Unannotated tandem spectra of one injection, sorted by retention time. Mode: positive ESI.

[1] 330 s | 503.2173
137.133   60
281.048   272
299.058   216
381.127   49
503.215   999

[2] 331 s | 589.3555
89.059   29
225.184   23
274.929   23
527.106   26
533.119   36
587.335   23
589.358   999

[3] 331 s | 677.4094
149.026   14
365.188   12
603.362   15
674.398   63
675.399   21
677.408   999

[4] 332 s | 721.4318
185.118   23
321.246   20
415.090   34
447.263   19
497.248   48
498.247   21
655.043   20
719.404   19
721.433   999

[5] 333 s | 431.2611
158.964   32
429.216   149
431.262   999

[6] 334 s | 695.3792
241.177   8
693.405   14
695.378   999

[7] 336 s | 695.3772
216.925   5
674.392   6
693.400   34
695.378   999

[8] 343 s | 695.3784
137.133   16
279.230   9
323.256   114
324.260   24
401.213   11
601.378   9
691.472   9
692.452   20
693.379   11
695.378   999

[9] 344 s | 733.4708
177.117   14
319.224   16
323.258   107
324.256   10
377.183   327
378.187   109
379.197   11
730.436   107
731.451   57
733.471   999

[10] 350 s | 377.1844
134.984   161
135.115   88
136.124   43
171.062   516
171.099   226
173.078   180
217.060   47
265.079   196
266.082   46
377.184   999

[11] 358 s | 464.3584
89.061   89
107.084   100
121.101   109
133.085   99
135.118   192
145.119   81
152.061   62
153.127   118
195.122   197
209.192   63
215.090   877
217.104   329
259.115   999
261.128   136

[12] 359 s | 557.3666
171.062   29
215.089   73
217.103   24
259.114   112
261.128   27
303.143   96
305.158   20
318.242   10
347.167   88
365.269   19
553.829   15
554.336   122
554.835   58
555.348   335
555.845   10
557.367   999

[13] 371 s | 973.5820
133.087   51
154.160   73
208.164   41
300.207   56
301.195   45
302.162   31
307.262   31
330.217   24
448.235   35
449.225   32
454.345   41
466.241   29
508.360   72
509.357   25
602.360   145
603.379   41
672.407   24
746.397   21
748.395   29
749.406   22
750.434   27
766.422   53
767.375   75
768.373   32
807.540   23
808.534   59
970.232   26
973.578   999

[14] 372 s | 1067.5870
137.132   22
148.037   13
154.160   13
284.165   9
300.209   20
301.190   19
302.174   53
448.225   54
449.211   30
450.216   13
454.340   20
466.234   57
467.237   17
478.236   18
584.352   28
601.375   25
602.358   163
603.362   68
604.363   17
748.412   63
749.413   25
766.414   37
767.428   13
901.566   9
902.544   80
903.547   38
904.551   11
1067.585   999

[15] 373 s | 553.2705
81.068   69
95.084   104
137.131   427
149.024   208
166.047   91
252.110   79
283.178   68
302.175   143
320.168   88
320.663   65
329.168   140
338.177   118
397.235   160
397.732   147
403.182   67
406.235   79
420.695   82
470.748   363
471.252   215
479.755   228
480.257   191
480.754   106
481.758   76
488.754   115
489.266   138
489.753   84
522.190   100
553.268   999

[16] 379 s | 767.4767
89.060   6
133.086   5
177.113   7
199.170   5
200.173   6
307.263   7
765.442   9
765.943   7
767.476   999

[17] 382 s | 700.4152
81.071   19
89.059   47
95.088   16
133.085   71
145.084   18
177.112   40
245.227   17
263.237   18
307.264   166
308.266   42
393.212   20
437.232   28
481.270   19
525.288   39
567.958   15
569.315   31
613.337   20
656.054   47
656.390   43
656.720   34
657.051   24
657.378   19
663.137   19
685.402   23
698.071   34
698.411   45
698.740   59
700.413   999

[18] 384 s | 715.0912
81.072   14
89.061   40
133.086   64
166.091   12
177.112   21
245.226   17
263.238   16
307.263   232
308.266   53
349.180   14
393.210   16
427.198   16
437.238   27
481.256   18
525.291   27
569.312   30
613.343   18
657.364   15
670.729   38
671.059   58
671.397   41
695.906   13
711.435   14
712.748   38
713.079   48
713.435   30
715.087   999

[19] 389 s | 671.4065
89.059   38
109.100   17
133.085   78
149.025   13
221.134   23
227.196   12
307.262   138
308.266   43
349.180   14
399.177   19
437.237   14
493.256   12
569.312   17
602.361   12
605.368   11
613.338   15
614.342   12
631.359   12
646.053   57
646.381   47
646.719   28
647.055   27
647.394   20
651.880   11
657.374   10
668.397   31
669.401   24
671.408   999

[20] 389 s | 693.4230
89.060   28
133.085   61
137.132   10
177.112   14
263.240   10
307.262   132
308.264   20
399.179   9
437.241   8
481.256   9
569.313   9
581.319   8
602.356   9
613.343   13
646.051   19
646.383   25
646.717   12
670.725   13
671.055   12
671.394   9
675.398   9
675.739   9
690.074   69
690.408   108
690.743   70
691.080   42
691.415   31
693.420   999

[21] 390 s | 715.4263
87.043   6
89.059   24
95.085   5
109.100   7
121.102   5
133.084   41
145.083   5
175.094   5
177.110   10
221.134   5
245.221   8
307.259   120
308.264   24
481.255   8
525.277   7
569.311   7
581.306   5
613.326   6
649.384   7
690.065   18
690.399   19
690.734   17
712.419   10
712.917   13
713.406   7
713.916   6
715.425   999

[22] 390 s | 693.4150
89.059   33
95.084   11
109.099   6
133.084   47
145.083   9
177.109   18
245.223   6
263.232   6
305.244   6
307.259   136
308.262   35
525.282   8
569.308   10
581.305   7
646.039   19
646.376   21
646.713   12
675.387   16
675.729   10
676.055   8
690.066   116
690.400   204
690.735   110
690.902   13
691.069   66
691.404   24
693.412   999

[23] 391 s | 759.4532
89.059   25
133.084   45
177.109   19
245.223   9
263.232   6
307.259   143
308.262   29
309.270   6
481.253   7
525.281   9
569.308   7
613.335   6
693.411   9
693.911   7
734.421   6
756.441   18
756.946   14
757.435   8
759.450   999

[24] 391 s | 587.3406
81.069   18
89.058   35
95.084   18
133.084   78
137.130   15
144.075   19
161.130   14
163.146   15
177.109   31
245.222   26
263.233   20
307.258   219
308.262   43
437.229   45
481.252   24
493.257   18
525.283   46
537.274   16
569.304   39
581.311   18
583.848   15
584.340   59
584.836   25
585.336   65
585.666   51
587.339   999

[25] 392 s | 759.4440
89.058   23
95.083   8
109.098   5
133.082   50
134.085   5
175.092   5
177.107   21
245.219   8
263.229   7
289.243   5
307.255   157
308.259   42
309.263   6
569.301   6
693.406   8
756.434   18
756.933   17
757.431   6
759.440   999

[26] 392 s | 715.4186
89.057   31
95.083   9
109.098   6
133.082   58
177.107   23
263.228   9
307.255   188
308.258   46
309.264   8
481.251   6
690.055   13
690.391   18
690.724   8
691.055   6
712.404   20
712.908   22
713.408   12
715.415   999

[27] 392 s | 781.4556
89.058   23
95.083   6
109.098   5
133.082   50
177.107   24
245.221   8
263.230   5
307.255   173
308.259   39
309.262   6
481.246   6
715.417   9
715.916   10
778.443   27
778.947   18
779.446   12
779.947   6
781.453   999

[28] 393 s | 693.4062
89.058   33
95.084   12
109.098   9
133.082   65
134.085   7
177.107   22
245.220   9
263.228   9
307.255   211
308.259   44
309.265   9
646.031   15
646.365   13
646.701   8
675.383   14
675.713   10
690.057   92
690.392   197
690.724   95
690.895   18
691.061   45
691.395   30
691.731   10
693.403   999

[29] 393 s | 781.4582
87.042   5
89.058   29
95.084   6
133.083   49
177.107   16
263.230   6
307.256   165
308.258   37
309.267   6
525.278   6
715.420   12
715.919   10
778.109   8
778.446   29
778.778   9
778.948   17
779.108   5
779.449   13
781.456   999

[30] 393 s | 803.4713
87.043   6
89.058   28
95.084   7
133.082   50
145.081   6
177.108   24
245.221   8
263.230   6
307.257   169
308.260   39
309.262   6
569.302   6
737.429   23
737.934   16
738.437   9
800.461   18
800.965   14
801.462   11
803.468   999

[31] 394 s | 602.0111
81.069   20
89.058   61
95.083   32
109.099   18
133.082   71
177.108   35
263.229   17
284.190   22
306.201   20
307.257   175
308.261   46
309.269   14
328.215   15
349.174   16
393.200   21
437.229   27
481.250   37
525.276   32
537.275   15
557.984   16
558.315   21
569.303   28
600.001   36
600.337   44
602.009   999

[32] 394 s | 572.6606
81.068   22
89.058   85
95.083   45
109.100   18
133.083   87
161.128   23
177.108   28
245.219   26
261.126   18
262.177   18
263.233   22
284.190   34
306.204   26
307.257   197
308.259   34
328.217   16
349.174   22
393.200   22
437.227   27
481.251   47
525.275   43
537.275   18
556.564   17
569.302   44
570.652   41
570.985   26
572.659   999

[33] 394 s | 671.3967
87.041   22
89.058   92
95.083   32
109.098   22
133.083   141
177.107   48
245.221   20
307.257   378
308.260   99
328.215   20
437.227   23
525.277   21
631.355   21
631.695   21
646.034   144
646.369   195
646.702   106
647.035   54
647.368   22
668.378   23
669.383   21
671.393   999

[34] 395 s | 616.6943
89.058   51
95.084   14
109.099   13
133.085   54
177.109   27
195.121   14
263.234   13
284.194   17
307.259   133
308.263   36
393.968   23
413.975   13
437.238   15
455.988   12
475.990   14
477.985   28
481.255   21
525.285   25
540.001   63
558.014   14
569.310   16
572.667   24
573.000   21
573.334   13
613.340   14
614.685   29
615.021   23
616.691   999

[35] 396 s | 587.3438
81.068   16
89.058   58
123.114   22
133.083   71
195.125   20
262.178   25
263.231   18
284.193   19
306.208   30
307.260   191
308.265   30
328.215   26
349.181   21
437.232   20
481.257   27
493.255   23
525.280   20
543.316   28
543.654   15
569.305   36
584.351   16
585.335   56
585.668   23
587.341   999

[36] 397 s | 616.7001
89.060   34
109.102   26
133.085   50
177.111   25
227.198   27
291.943   27
307.263   171
308.266   35
329.960   26
331.956   34
373.961   29
393.967   96
413.978   58
455.983   77
475.994   141
477.986   111
525.287   33
540.006   383
558.016   145
573.004   43
573.340   27
583.349   45
602.023   26
613.342   61
613.692   50
614.030   29
614.688   57
616.697   999

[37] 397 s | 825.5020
87.045   5
89.062   11
101.059   6
109.103   5
133.086   46
134.087   5
158.962   5
175.098   7
177.111   13
214.187   6
226.951   5
307.263   113
308.266   25
371.162   8
437.234   5
613.343   6
625.339   7
693.441   8
701.395   5
754.946   6
759.455   21
759.964   20
760.453   6
821.497   8
822.496   18
822.987   20
823.481   68
825.506   999

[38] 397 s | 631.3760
89.061   134
133.087   190
177.112   118
213.185   756
214.188   398
226.951   58
227.197   168
307.257   132
371.165   162
545.335   87
561.360   207
562.365   60
587.346   127
627.886   373
628.030   326
628.375   633
628.695   199
628.880   109
629.034   106
629.372   143
631.373   999

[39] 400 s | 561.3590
133.086   30
228.199   34
371.162   62
479.285   28
541.276   43
558.332   56
559.321   36
561.361   999

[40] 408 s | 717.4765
717.476   999

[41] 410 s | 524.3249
81.071   14
89.059   18
109.101   23
110.105   10
121.099   11
132.989   12
133.084   16
149.129   10
227.199   27
264.240   16
284.196   15
307.263   80
308.270   13
387.252   10
458.280   21
521.322   18
521.824   10
522.310   26
522.815   17
524.324   999

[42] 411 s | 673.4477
133.085   9
227.200   58
228.204   9
607.360   5
673.448   999

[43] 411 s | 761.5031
307.264   6
308.270   5
695.419   5
761.502   999

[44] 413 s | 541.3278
89.060   9
133.086   10
227.200   192
228.204   33
541.327   999

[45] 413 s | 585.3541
89.060   9
133.086   10
227.201   150
228.202   24
475.290   6
519.314   63
519.817   33
520.317   14
585.354   999

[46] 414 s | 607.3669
89.061   10
144.076   14
227.201   150
228.203   29
233.071   11
277.094   8
303.109   8
307.265   29
475.286   47
475.796   17
476.289   11
497.301   197
497.803   106
498.304   36
498.821   8
505.283   23
507.271   10
519.315   41
519.815   23
520.317   15
527.292   19
541.326   136
541.830   97
542.330   39
542.831   9
570.329   9
605.409   14
607.366   999

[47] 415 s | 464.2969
89.060   33
227.200   999
228.204   172
333.189   46

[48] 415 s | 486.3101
133.085   41
227.200   999
228.204   140
333.188   56

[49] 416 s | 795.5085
227.200   7
795.508   999

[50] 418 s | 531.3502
331.173   18
531.351   999

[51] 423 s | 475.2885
227.200   210
249.159   48
250.215   407
251.217   49
261.129   39
349.182   52
393.209   94
437.235   142
443.302   37
463.250   26
473.305   87
473.342   82
475.288   999

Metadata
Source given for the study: Marine Sediment
Instrument: impact
Sample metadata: extract: 50% methanol; material: marine reef sediment; method: C18 RP-UHPLC, positive mode, Bruker maXis Impact
Title: SEED Sediment Samples Dec 2018
MassIVE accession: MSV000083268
